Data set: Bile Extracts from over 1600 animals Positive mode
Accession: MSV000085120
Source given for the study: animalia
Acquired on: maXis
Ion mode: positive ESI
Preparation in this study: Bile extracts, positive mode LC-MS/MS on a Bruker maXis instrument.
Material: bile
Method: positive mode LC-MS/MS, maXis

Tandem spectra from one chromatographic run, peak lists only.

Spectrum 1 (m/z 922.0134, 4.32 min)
- > 20 %: 464.2839	922.0093
- ≤ 20 %: 267.1060	327.1356	328.1419	339.2582	359.1542	391.1864	465.2739	466.2506	466.2838	482.2929	500.3034	789.9985

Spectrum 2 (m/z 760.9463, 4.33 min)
- > 20 %: 464.2806	465.2846	504.2750	522.2869	523.2904
- ≤ 20 %: 339.2659	397.2698	466.2782	482.2925	483.2951	486.2623	500.3069	505.2780	524.2928

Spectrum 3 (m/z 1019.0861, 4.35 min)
- > 20 %: 462.2665	464.2818	465.2854	482.2906	500.3016	501.3048	522.2852
- ≤ 20 %: 463.2726	466.2885	480.2780	483.2963	498.2892	516.2988	523.2867

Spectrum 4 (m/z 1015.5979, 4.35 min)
- > 20 %: 462.2668	464.2808	465.2857	482.2898
- ≤ 20 %: 463.2670	466.2803	480.2755	483.2969	498.2843	500.3056	501.3062	504.2708	522.2838	523.2880

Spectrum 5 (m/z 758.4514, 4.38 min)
- > 20 %: 464.2818	465.2824	522.2868
- ≤ 20 %: 148.0054	208.0644	339.2705	397.2694	466.2852	482.2922	486.2663	487.2713	504.2734	505.2799	523.2893

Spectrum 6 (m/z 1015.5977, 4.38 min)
- > 20 %: 462.2655	464.2819	465.2863	522.2858
- ≤ 20 %: 463.2681	466.2812	480.2779	482.2896	483.2952	498.2870	500.3032	501.3064	504.2741	523.2881

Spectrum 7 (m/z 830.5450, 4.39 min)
- > 20 %: 464.2808	465.2834
- ≤ 20 %: 339.2668	466.2830	482.2909	483.2939	500.3010

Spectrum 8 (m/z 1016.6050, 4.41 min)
- > 20 %: 462.2672	464.2811	465.2847	482.2905
- ≤ 20 %: 337.2484	463.2668	466.2823	480.2750	481.2823	483.2961	498.2911	500.3035	501.2990	522.2867

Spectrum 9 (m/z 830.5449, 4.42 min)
- > 20 %: 464.2806	465.2841
- ≤ 20 %: 126.0245	339.2664	466.2827	482.2906	483.2960	500.3017

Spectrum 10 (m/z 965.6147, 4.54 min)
- > 20 %: 337.2510	412.2827	413.2863	430.2927	431.2973	448.3032	464.2815	465.2854	466.3116
- ≤ 20 %: 338.2525	449.3055	467.3156	482.2914	500.3031

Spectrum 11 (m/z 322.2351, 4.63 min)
- > 20 %: 283.0328	299.0608	300.0636	322.2378
- ≤ 20 %: 264.1747	266.9966	278.1816	281.0547	284.0309	285.0277	290.2091	291.2085	301.0573	320.2229

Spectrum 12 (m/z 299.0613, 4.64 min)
- > 20 %: 283.0309	299.0607
- ≤ 20 %: 225.0466	265.0190	266.0201	266.9983	267.9996	268.9663	279.0717	281.0488	282.0517	284.0320	285.0241	297.0863

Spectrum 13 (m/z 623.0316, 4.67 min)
- > 20 %: 393.9680	455.9871	475.9922	477.9875	540.0049	558.0158	623.0314
- ≤ 20 %: 289.9434	331.9529	351.9590	413.9756	415.9703	457.9823	541.0095

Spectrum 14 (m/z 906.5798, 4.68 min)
- > 20 %: 464.2826	465.2870
- ≤ 20 %: 339.2684	354.2792	372.2861	466.2857	482.2910	483.2928	500.3041	504.2780

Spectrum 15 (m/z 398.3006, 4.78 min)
- > 20 %: 109.1042	137.0988	139.1136	151.1124	155.1072	173.1162	193.1273	275.2010	293.2091	307.2268	308.2282	398.2968
- ≤ 20 %: 159.1188	223.1399

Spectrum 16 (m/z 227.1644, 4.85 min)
- > 20 %: 105.0726	107.0842	131.0871	133.0671	192.0006	193.0014	209.0231	225.0444
- ≤ 20 %: 109.0696	146.1036	149.0925	205.0367	210.0219	211.0054

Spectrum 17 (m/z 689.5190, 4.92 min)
- > 20 %: 195.1391	227.1646
- ≤ 20 %: 135.1196	149.1331	151.1142	155.1449	159.1191	173.1200	177.1283	209.1537	213.1511	228.1696	277.2144	295.2258

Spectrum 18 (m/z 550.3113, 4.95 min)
- > 20 %: 184.0735	386.2415	418.2691	419.2726
- ≤ 20 %: 355.2619	387.2466	397.3083	398.3037	399.3241	415.3161	416.3200	420.2657	455.3134	473.3165

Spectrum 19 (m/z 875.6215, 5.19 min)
- > 20 %: 356.2934	357.2974	466.2964
- ≤ 20 %: 321.2546	339.2668	341.2802	358.3030	374.3017	375.3066	391.2471	392.2531	392.3143	393.3177	467.2993

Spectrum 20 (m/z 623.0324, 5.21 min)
- > 20 %: 393.9730	475.9926	477.9897	540.0069	558.0164	623.0336
- ≤ 20 %: 289.9448	331.9523	351.9576	413.9763	415.9701	455.9857	457.9817	541.0137

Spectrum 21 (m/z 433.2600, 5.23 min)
- > 20 %: 137.0481	235.1339
- ≤ 20 %: 121.1042	135.1190	165.0926	193.0896	207.1033	249.1503	263.1247	339.1878	357.2009	397.2399	415.2583	418.9924

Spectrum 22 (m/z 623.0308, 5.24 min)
- > 20 %: 475.9915	477.9911	540.0047	558.0157	623.0306
- ≤ 20 %: 289.9452	331.9543	351.9605	393.9703	413.9734	415.9674	455.9872	478.9928	541.0148

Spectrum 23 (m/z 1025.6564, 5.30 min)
- > 20 %: 504.3137	505.3145	506.3268	507.3301
- ≤ 20 %: 184.0749	201.1655	354.1739	379.2992	466.2959	508.3306	522.3218	523.3232	524.3381	540.3227

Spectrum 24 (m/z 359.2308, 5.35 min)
- > 20 %: 173.0729	233.0915	285.1949	286.1985	359.2298
- ≤ 20 %: 109.1061	146.0617	155.1089	160.0660	173.1179	193.1248	234.0959	293.2114	344.9745

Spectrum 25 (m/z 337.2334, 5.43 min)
- > 20 %: 335.2172	337.2351
- ≤ 20 %: 105.0720	117.0764	119.0898	131.0861	145.1011	175.1481	177.0941	187.1440	195.1050	276.2258	278.1908	305.2157

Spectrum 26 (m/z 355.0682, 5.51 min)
- > 20 %: 268.9765	285.0097	303.0185
- ≤ 20 %: 107.0884	109.1026	125.1003	165.1295	193.1166	266.9995	277.2202	286.0098	287.0037	293.2130	307.2269

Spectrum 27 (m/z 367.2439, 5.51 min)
- > 20 %: 365.2294	367.2448
- ≤ 20 %: 131.0896	145.1026	147.1165	151.0788	159.1128	161.1321	167.0902	173.1358	199.1488	255.2119	310.2711	311.2834

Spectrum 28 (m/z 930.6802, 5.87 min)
- > 20 %: 184.0739	496.3376	497.3410
- ≤ 20 %: 104.1098	185.0751	478.3234	498.3454

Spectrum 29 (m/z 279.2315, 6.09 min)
- > 20 %: 95.0893	104.1098	109.1036	184.0726	190.9605	216.9806	228.9806
- ≤ 20 %: 107.0916	131.0868	135.1188	136.9333	149.0145	173.1358	198.9679

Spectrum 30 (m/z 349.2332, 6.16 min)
- > 20 %: 349.2321
- ≤ 20 %: 95.0900	97.0717	107.0503	133.1051	135.1228	163.0630	175.1405	184.0741	195.1037	209.1065	235.1264	261.2180	347.2282

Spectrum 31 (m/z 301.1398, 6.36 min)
- > 20 %: 266.9978	283.0295	299.0608
- ≤ 20 %: 184.0722	190.9627	225.0439	248.9907	265.0196	268.0001	268.9930	281.0494	282.0504	284.0311	285.0237

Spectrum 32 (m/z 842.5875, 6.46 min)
- > 20 %: 104.1103	487.2774	546.3499	547.3543
- ≤ 20 %: 105.1142	146.9843	184.0755	341.3016	485.2626	488.2816	489.2834	544.3336	548.3568

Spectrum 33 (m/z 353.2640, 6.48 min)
- > 20 %: 351.2466	353.2633
- ≤ 20 %: 105.0734	107.0871	131.0841	155.0790	163.1112	184.0766	195.0973	209.1172	223.1294	258.1475	297.2669	333.2514

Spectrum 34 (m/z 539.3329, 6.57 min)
- > 20 %: 184.0739	317.1334
- ≤ 20 %: 104.1105	125.0010	185.0781	318.1388	537.3225	539.3336

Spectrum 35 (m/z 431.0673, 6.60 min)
- > 20 %: 169.0282	344.9753	345.9752	429.3158
- ≤ 20 %: 113.0029	145.1001	184.0760	225.0433	313.2731	326.9685	327.9587	346.9668	362.9858	415.0364

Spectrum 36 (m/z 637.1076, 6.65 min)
- > 20 %: 637.1097
- ≤ 20 %: 120.0848	167.0601	184.0749	337.2265	337.2558	338.2522	355.2607	357.0722	361.2332	462.2635	534.9344	534.9644	635.4932

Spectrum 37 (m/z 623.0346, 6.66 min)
- > 20 %: 393.9695	455.9831	475.9933	477.9906	540.0077	558.0149	623.0350
- ≤ 20 %: 331.9588	351.9511	413.9770	415.9756	457.9877	541.0104	621.0787

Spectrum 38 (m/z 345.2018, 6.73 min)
- > 20 %: 345.2016
- ≤ 20 %: 120.0760	121.1028	125.0048	133.0788	161.1391	166.1072	175.1617	177.1627	181.1028	185.0774	199.1398	214.1221	330.3127

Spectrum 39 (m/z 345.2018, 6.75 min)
- > 20 %: 345.2006
- ≤ 20 %: 107.0892	119.0623	121.1078	125.0938	133.1129	135.0855	137.0984	140.0804	145.1077	151.0931	165.0896	217.0853	284.2669

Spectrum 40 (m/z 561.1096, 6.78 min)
- > 20 %: 561.1088
- ≤ 20 %: 184.0753	223.0656	224.0661	225.0472	226.0436	227.0387	228.0365	258.9669	283.0508	299.0582	300.0562	301.0600	302.0609

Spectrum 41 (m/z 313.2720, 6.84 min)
- > 20 %: 313.2696
- ≤ 20 %: 97.0660	107.0734	107.0936	113.0948	123.1240	133.1059	142.0797	173.1304	257.2424	266.9911	279.0703	279.2412	283.0080

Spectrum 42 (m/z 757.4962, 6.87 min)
- > 20 %: 447.2459	448.2502
- ≤ 20 %: 134.9840	184.0741	313.2729	353.2666	449.2524

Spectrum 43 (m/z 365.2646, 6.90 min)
- > 20 %: 363.2465	365.2640
- ≤ 20 %: 95.0933	107.0891	109.0970	131.0911	133.1024	149.1002	149.1361	173.1376	177.1165	209.1185	213.1738	333.2332

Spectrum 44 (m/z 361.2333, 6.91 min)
- > 20 %: 209.1207	361.2305
- ≤ 20 %: 95.0895	105.0705	149.1277	150.1348	160.1215	171.1221	187.0815	197.1556	209.0875	210.1184	241.1796	359.2653

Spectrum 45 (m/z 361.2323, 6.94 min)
- > 20 %: 361.2317
- ≤ 20 %: 113.1012	121.1022	133.1032	147.1148	149.0943	149.1123	149.1329	153.1278	184.0775	203.1807	279.2133	335.1960	359.2396

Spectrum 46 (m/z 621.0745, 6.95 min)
- > 20 %: 540.0029	621.0755
- ≤ 20 %: 169.0283	184.0752	307.2214	308.2245	335.2542	415.9695	475.9921	477.9840	541.0128	558.0132	619.3937	619.4381

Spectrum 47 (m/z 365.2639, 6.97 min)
- > 20 %: 209.1152	363.2491	365.2613
- ≤ 20 %: 95.0565	109.1014	145.1063	151.0805	157.1105	161.1055	193.1306	210.1251	251.0513	308.2571	332.2007

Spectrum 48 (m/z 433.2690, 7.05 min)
- > 20 %: 113.0025	169.0270
- ≤ 20 %: 95.0831	121.1065	149.1307	170.0315	344.9782	345.9715	346.9756	415.0302	418.9907

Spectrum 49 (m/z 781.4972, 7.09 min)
- > 20 %: 331.2238	473.2613
- ≤ 20 %: 134.9843	184.0745	332.2243	339.2880	469.2263	474.2634	475.2705

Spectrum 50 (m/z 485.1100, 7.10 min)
- > 20 %: 485.1083
- ≤ 20 %: 184.0713	223.0626	224.0632	225.0443	226.0463	227.0343	263.0475	299.0594	300.0620	301.0603	302.0549	319.1061	375.1650

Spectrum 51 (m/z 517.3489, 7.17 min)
- > 20 %: 459.2473	517.3451
- ≤ 20 %: 104.1089	146.9840	184.0717	211.0905	225.1073	227.1470	313.2731	314.2744	331.2195	415.2275	419.0004	460.2522

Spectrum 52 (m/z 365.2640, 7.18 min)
- > 20 %: 365.2632
- ≤ 20 %: 105.0754	133.1063	135.1149	145.1017	147.1216	151.1208	175.1476	209.1179	213.1719	333.2443	363.2022	363.2482

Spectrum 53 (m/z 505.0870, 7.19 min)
- > 20 %: 167.0566	299.0611	300.0583	400.9825	418.9944	419.9948	502.3791
- ≤ 20 %: 149.0458	281.0515	283.0328	401.9802	402.9637	420.9984	503.3791

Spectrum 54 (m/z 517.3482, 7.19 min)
- > 20 %: 104.1098	146.9818	184.0732	313.2717	459.2477	517.3466
- ≤ 20 %: 104.0887	211.0948	227.1477	313.2054	331.2243	419.0009	460.2476	461.2628

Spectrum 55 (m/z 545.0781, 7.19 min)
- > 20 %: 104.1095	146.9857	341.3109	485.2561	487.2766	545.0762
- ≤ 20 %: 184.0714	266.1854	300.0651	301.0621	339.2926	420.9910	486.2610	488.2841

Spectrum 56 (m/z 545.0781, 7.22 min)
- > 20 %: 104.1089	146.9838	341.3012	485.2599	487.2760	488.2820	545.0784
- ≤ 20 %: 167.0577	225.0498	339.2856	341.2532	342.3072	486.2608	543.3635

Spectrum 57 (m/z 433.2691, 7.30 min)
- > 20 %: 113.0020	169.0281	344.9767	345.9708	346.9762
- ≤ 20 %: 109.1053	170.0316	326.9632	400.9925	415.0338	416.0315	417.0292	418.9906	431.3149

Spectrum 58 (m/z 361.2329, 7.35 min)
- > 20 %: 361.2289
- ≤ 20 %: 135.0453	147.0499	166.0774	173.1306	184.0750	290.9577	299.0539	321.1529	329.2106	337.1557	341.1758	344.9881	359.2480

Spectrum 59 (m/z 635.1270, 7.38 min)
- > 20 %: 635.1261
- ≤ 20 %: 184.0740	225.0474	299.0588	300.0552	301.0516	325.2086	333.2160	335.2127	356.0690	357.0651	631.4320	632.4657	633.4618

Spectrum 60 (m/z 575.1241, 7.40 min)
- > 20 %: 575.1257
- ≤ 20 %: 121.1030	135.1201	195.1016	223.0655	224.0677	225.0450	226.0444	227.0363	299.0552	300.0573	301.0614	302.0552	573.3705

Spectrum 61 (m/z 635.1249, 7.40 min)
- > 20 %: 635.1261
- ≤ 20 %: 184.0729	223.0655	225.0433	293.2121	299.0625	301.0546	307.2322	308.2241	325.2107	335.2173	336.2163	632.4540	633.4666

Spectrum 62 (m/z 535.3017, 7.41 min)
- > 20 %: 317.1355	535.3008
- ≤ 20 %: 104.1112	184.0723	225.1080	235.1352	241.1037	241.1599	299.0550	317.0584	318.1374	319.1429	333.2423	533.3486

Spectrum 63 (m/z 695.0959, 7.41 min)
- > 20 %: 695.0958
- ≤ 20 %: 184.0754	195.0986	209.1155	225.0471	265.1383	303.2288	349.2268	361.0246	367.2396	417.0331	691.4802	692.4725	693.4919

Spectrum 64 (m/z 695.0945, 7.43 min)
- > 20 %: 695.0942
- ≤ 20 %: 184.0706	209.1181	223.0651	223.1321	265.1376	373.2982	417.0299	691.4459	691.4871	692.4380	692.4846	693.4619	693.4974

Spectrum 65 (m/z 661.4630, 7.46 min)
- > 20 %: 335.2177	349.2325	353.2283	661.4620
- ≤ 20 %: 209.1140	331.2209	333.2166	336.2204	337.2298	350.2349	354.2316	367.2414	658.4548	659.4484

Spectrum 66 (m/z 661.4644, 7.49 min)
- > 20 %: 335.2182	349.2344	659.4480	661.4644
- ≤ 20 %: 195.0990	209.1126	331.2185	336.2213	337.2337	350.2404	351.2414	353.2288	354.2326	367.2420

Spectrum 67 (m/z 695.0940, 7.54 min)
- > 20 %: 209.1158	265.1396	309.1649	359.2540	695.0956
- ≤ 20 %: 195.0998	251.1255	295.1519	349.2343	360.2589	365.2287	691.4787	692.4781	693.4946

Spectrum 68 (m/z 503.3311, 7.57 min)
- > 20 %: 211.0943	247.1317	418.9904	503.3316
- ≤ 20 %: 167.0565	212.0977	225.1108	299.0645	315.2332	317.1956	331.2242	402.9620	501.3323	501.3570

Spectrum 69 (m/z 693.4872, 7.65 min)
- > 20 %: 209.1150	265.1397	295.1503	365.2288
- ≤ 20 %: 193.1207	195.1004	235.1328	266.1441	296.1555	335.2551	349.2344	351.2481	367.2433	691.4772

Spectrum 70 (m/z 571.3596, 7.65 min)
- > 20 %: 571.3586
- ≤ 20 %: 279.1162	280.1280	418.9969	419.9896	527.3711	528.3666	569.3710

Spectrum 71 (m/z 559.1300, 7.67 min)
- > 20 %: 559.1297
- ≤ 20 %: 223.0660	225.0457	226.0402	227.0419	267.1204	285.0114	286.0130	287.0072	299.0636	300.0633	301.0603	357.0668	557.3558

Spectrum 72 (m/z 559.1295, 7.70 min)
- > 20 %: 559.1293
- ≤ 20 %: 203.0648	223.0674	224.0666	227.0475	267.1238	299.0649	301.0537	357.0658	358.0560	556.3368	557.3372	557.3708	557.4003

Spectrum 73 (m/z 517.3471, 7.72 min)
- > 20 %: 261.1467	331.2215	459.2479	517.3477
- ≤ 20 %: 104.1097	146.9830	165.0912	219.1348	262.1473	275.1616	313.2737	318.2156	332.2281	404.2496

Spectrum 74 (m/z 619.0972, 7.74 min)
- > 20 %: 540.0058	558.0170	619.0956
- ≤ 20 %: 151.1107	293.2082	301.0540	331.9542	393.9716	413.9738	415.9726	455.9922	475.9915	477.9870	541.0134

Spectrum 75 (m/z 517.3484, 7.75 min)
- > 20 %: 261.1460	318.2159	517.3470
- ≤ 20 %: 104.1100	146.9828	165.0879	219.1373	262.1516	275.1597	313.2733	319.2188	331.2227	404.2507	459.2450

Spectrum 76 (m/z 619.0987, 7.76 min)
- > 20 %: 540.0004	619.0972
- ≤ 20 %: 289.9459	293.2102	331.9567	351.9494	393.9668	413.9836	415.9702	455.9809	457.9865	475.9982	477.9932	558.0143

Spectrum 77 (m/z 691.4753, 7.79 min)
- > 20 %: 184.0749	209.1163	235.1308	265.1389	295.1524	689.4611	691.4727
- ≤ 20 %: 185.0770	221.1147	263.1288	264.1356	277.1429	349.2358	365.2359

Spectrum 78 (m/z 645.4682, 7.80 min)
- > 20 %: 317.2065	319.2212	349.2325	353.2294	354.2346	643.4544	645.4700
- ≤ 20 %: 209.1173	225.0438	249.1440	318.2161	331.2184	335.2227	350.2330

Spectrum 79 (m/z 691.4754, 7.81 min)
- > 20 %: 184.0742	209.1146	235.1326	263.1260	265.1392	295.1498	365.2297	689.4630	691.4714
- ≤ 20 %: 185.0754	264.1352	277.1387	349.2307	688.4471

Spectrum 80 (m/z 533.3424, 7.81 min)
- > 20 %: 225.1112	331.2215	533.3385
- ≤ 20 %: 221.1162	225.0469	226.1135	239.1248	281.0546	331.1612	332.2275	333.2310	530.4006	531.0273	531.3627

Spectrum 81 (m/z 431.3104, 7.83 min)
- > 20 %: 175.1084	189.1270	205.1204	219.1350	245.1882	275.1649	318.2117	431.3070
- ≤ 20 %: 176.1165	179.0686	209.1103	262.1518	319.2202	344.9733

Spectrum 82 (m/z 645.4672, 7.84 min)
- > 20 %: 349.2345	353.2275	645.4694
- ≤ 20 %: 209.1159	317.2067	319.2234	331.2173	333.2406	335.2160	336.2162	350.2266	354.2297	362.1894	643.4572

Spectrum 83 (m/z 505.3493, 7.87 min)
- > 20 %: 167.0555	211.0972	400.9847	418.9959	505.3470
- ≤ 20 %: 148.0090	149.0392	210.1152	211.0560	261.1487	299.0676	317.2472	419.9871	503.3375

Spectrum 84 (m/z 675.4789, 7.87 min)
- > 20 %: 184.0744	675.4778
- ≤ 20 %: 125.0019	167.0642	185.0775	209.1157	347.2137	349.2352	351.2496	365.2341	367.2457	534.9694	672.4565	673.4698

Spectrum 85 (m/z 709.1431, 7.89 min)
- > 20 %: 184.0746	209.1146	709.1354
- ≤ 20 %: 225.0665	235.1303	263.1224	265.1399	277.1416	281.1388	295.1497	349.2305	365.2241	705.4783	707.4829

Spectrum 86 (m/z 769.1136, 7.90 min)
- > 20 %: 184.0744	769.1136
- ≤ 20 %: 185.0787	346.9687	356.0683	415.0320	420.9920	497.2665	766.4756	767.5080	767.5598

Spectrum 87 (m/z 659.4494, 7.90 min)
- > 20 %: 167.0560	184.0766	195.1016	235.1310	261.1451	264.1310	265.1387	657.4376
- ≤ 20 %: 209.1147	250.1162	251.1206	349.2343	534.9683	639.4143

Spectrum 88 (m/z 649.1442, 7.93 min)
- > 20 %: 646.4752	647.4792	649.1464
- ≤ 20 %: 184.0739	300.0545	319.2205	335.2180	349.2341	350.2351	353.2222	367.2425	609.3763	645.4694	647.3978

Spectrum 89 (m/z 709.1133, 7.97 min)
- > 20 %: 209.1156	709.1141
- ≤ 20 %: 184.0738	195.0948	210.1219	235.1250	263.1234	265.1432	293.1359	295.1545	365.2299	367.2501	706.4804	707.5044

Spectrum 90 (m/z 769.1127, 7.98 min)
- > 20 %: 184.0742	769.1111
- ≤ 20 %: 124.9997	146.9847	185.0790	223.0679	299.0726	417.0266	514.4543	709.5229	767.5450

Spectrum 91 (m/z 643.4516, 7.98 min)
- > 20 %: 317.2082	335.2178	349.2325	641.4355	643.4534
- ≤ 20 %: 209.1146	318.2113	319.2159	331.2227	333.2396	337.2325	350.2382	351.2146	353.2300
